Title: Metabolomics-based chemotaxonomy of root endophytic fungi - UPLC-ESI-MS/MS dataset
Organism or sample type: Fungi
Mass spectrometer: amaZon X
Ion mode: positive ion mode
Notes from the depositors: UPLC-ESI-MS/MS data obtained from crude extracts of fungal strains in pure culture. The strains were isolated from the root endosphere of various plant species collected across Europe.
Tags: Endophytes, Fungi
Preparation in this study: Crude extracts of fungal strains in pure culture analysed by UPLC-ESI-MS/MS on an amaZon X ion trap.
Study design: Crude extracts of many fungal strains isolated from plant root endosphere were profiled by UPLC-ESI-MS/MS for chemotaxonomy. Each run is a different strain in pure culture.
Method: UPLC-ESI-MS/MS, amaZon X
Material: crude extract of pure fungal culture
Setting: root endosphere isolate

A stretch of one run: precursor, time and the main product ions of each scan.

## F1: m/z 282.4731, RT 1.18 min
107.0868 : 65
111.1505 : 78
112.0454 : 54
114.0764 : 97
121.1457 : 91
123.1349 : 62
135.1304 : 178
137.1048 : 82
149.1197 : 164
151.1102 : 93
163.1923 : 126
165.1375 : 181
177.1292 : 66
198.1303 : 77
205.0264 : 51
209.1452 : 72
237.0998 : 63
240.0101 : 53
245.0507 : 70
247.2053 : 1000
248.2314 : 61
262.9394 : 211
263.2110 : 326
263.9866 : 139
264.2507 : 56
265.1873 : 857
266.2884 : 203
274.2720 : 45

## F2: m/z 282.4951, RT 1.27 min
107.1159 : 49
114.0864 : 40
121.0886 : 81
134.1786 : 96
135.1023 : 109
139.0533 : 95
149.1479 : 127
151.0595 : 66
153.1416 : 56
163.0866 : 77
164.1415 : 46
167.0354 : 60
187.0838 : 47
191.1141 : 121
205.0736 : 94
221.1115 : 94
223.1962 : 41
226.1165 : 131
227.9546 : 49
237.0111 : 184
245.1106 : 133
247.2326 : 1000
248.2216 : 91
263.0984 : 298
263.8942 : 73
264.2993 : 65
265.1937 : 901
266.1622 : 129

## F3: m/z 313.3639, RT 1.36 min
101.1392 : 366
107.0217 : 188
114.1131 : 253
115.0400 : 237
148.0534 : 144
149.1150 : 188
172.1854 : 199
173.1993 : 140
219.1633 : 280
237.1778 : 222
239.0935 : 204
249.1159 : 127
252.0484 : 135
255.1469 : 115
257.2403 : 147
266.3172 : 205
268.0458 : 285
268.9471 : 159
284.1122 : 121
285.9568 : 124
294.0309 : 258
294.7770 : 237
295.0866 : 117
295.9654 : 1000
296.3484 : 790
297.0600 : 381
298.8344 : 120
300.9919 : 180

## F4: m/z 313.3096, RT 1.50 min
102.9517 : 134
109.1496 : 524
135.1719 : 212
140.1171 : 102
149.0348 : 248
156.0221 : 112
157.0676 : 180
171.1467 : 109
172.0954 : 178
219.1787 : 154
228.8969 : 115
239.0030 : 146
252.0220 : 162
253.9692 : 197
255.0984 : 287
257.1671 : 313
266.0060 : 312
268.0264 : 263
269.0493 : 204
270.1306 : 102
274.7480 : 141
284.2428 : 129
290.7407 : 105
293.9921 : 292
295.1461 : 652
295.3603 : 97
295.9576 : 1000
296.2696 : 202

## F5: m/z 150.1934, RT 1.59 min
117.1307 : 684
130.9374 : 1000
131.1421 : 508
131.9554 : 142

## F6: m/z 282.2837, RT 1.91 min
109.1380 : 77
111.1259 : 104
124.9748 : 71
135.1779 : 88
139.1388 : 76
149.1185 : 224
151.0896 : 67
153.1307 : 166
155.1414 : 61
163.2074 : 128
170.0450 : 61
177.1322 : 196
181.0858 : 108
195.1685 : 66
199.0989 : 103
205.1797 : 122
226.0545 : 188
237.1266 : 73
239.1155 : 85
244.8360 : 66
245.1174 : 155
247.2087 : 1000
248.2074 : 102
251.0121 : 56
263.1439 : 538
264.8987 : 68
265.2249 : 865
266.2289 : 215

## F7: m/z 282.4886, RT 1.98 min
107.0903 : 69
109.1320 : 77
111.1077 : 86
121.1114 : 242
125.1015 : 79
128.0794 : 105
135.1752 : 204
139.0808 : 59
149.1434 : 224
161.1958 : 73
163.1956 : 261
177.1340 : 223
181.0739 : 57
191.1304 : 205
205.0767 : 113
225.9974 : 68
226.2323 : 68
237.0132 : 136
241.8024 : 78
244.8282 : 70
245.1299 : 190
247.2513 : 1000
248.2300 : 244
263.2437 : 258
264.1655 : 159
264.8031 : 71
265.2202 : 925
266.2147 : 79

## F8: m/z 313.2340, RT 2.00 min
102.9932 : 196
109.0871 : 444
121.0844 : 292
123.1409 : 216
124.8738 : 260
171.1359 : 228
183.0493 : 290
185.1482 : 205
194.7719 : 279
196.1174 : 208
205.1581 : 383
215.1142 : 273
224.1154 : 251
233.8259 : 232
238.9462 : 223
239.2319 : 450
253.9864 : 338
257.1562 : 400
268.2879 : 262
269.0128 : 307
275.0418 : 219
284.2775 : 563
293.1147 : 912
294.2236 : 687
295.1140 : 822
295.9797 : 1000
296.2652 : 721
297.1742 : 834

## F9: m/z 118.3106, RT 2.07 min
100.0248 : 1000

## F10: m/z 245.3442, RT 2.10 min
117.0533 : 135
120.0763 : 1000
121.1437 : 233
125.1632 : 120
136.0440 : 302
138.0650 : 149
143.0535 : 154
151.0260 : 182
160.0198 : 144
165.0747 : 378
167.2039 : 175
183.0195 : 267
185.0295 : 213
185.1888 : 198
189.0641 : 226
191.0529 : 137
199.0796 : 736
201.2404 : 149
203.0217 : 315
210.9279 : 170
217.0791 : 315
221.8974 : 198
222.0891 : 307
225.9618 : 162
226.1888 : 462
227.0469 : 614
229.8344 : 255
234.1794 : 120

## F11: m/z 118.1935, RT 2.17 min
100.1132 : 1000

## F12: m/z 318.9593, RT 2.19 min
131.0844 : 84
156.0517 : 214
161.0218 : 100
211.0046 : 148
215.0819 : 199
220.1469 : 105
227.2389 : 121
229.0215 : 107
231.0409 : 482
233.0020 : 160
236.9906 : 118
247.0180 : 139
249.0040 : 132
255.1185 : 120
257.1130 : 202
259.0720 : 95
266.9742 : 97
272.9730 : 108
274.1344 : 194
281.1956 : 95
283.1014 : 1000
284.0084 : 214
290.7719 : 166
299.1966 : 886
300.2057 : 333
301.1123 : 854
303.2107 : 150
305.0735 : 98
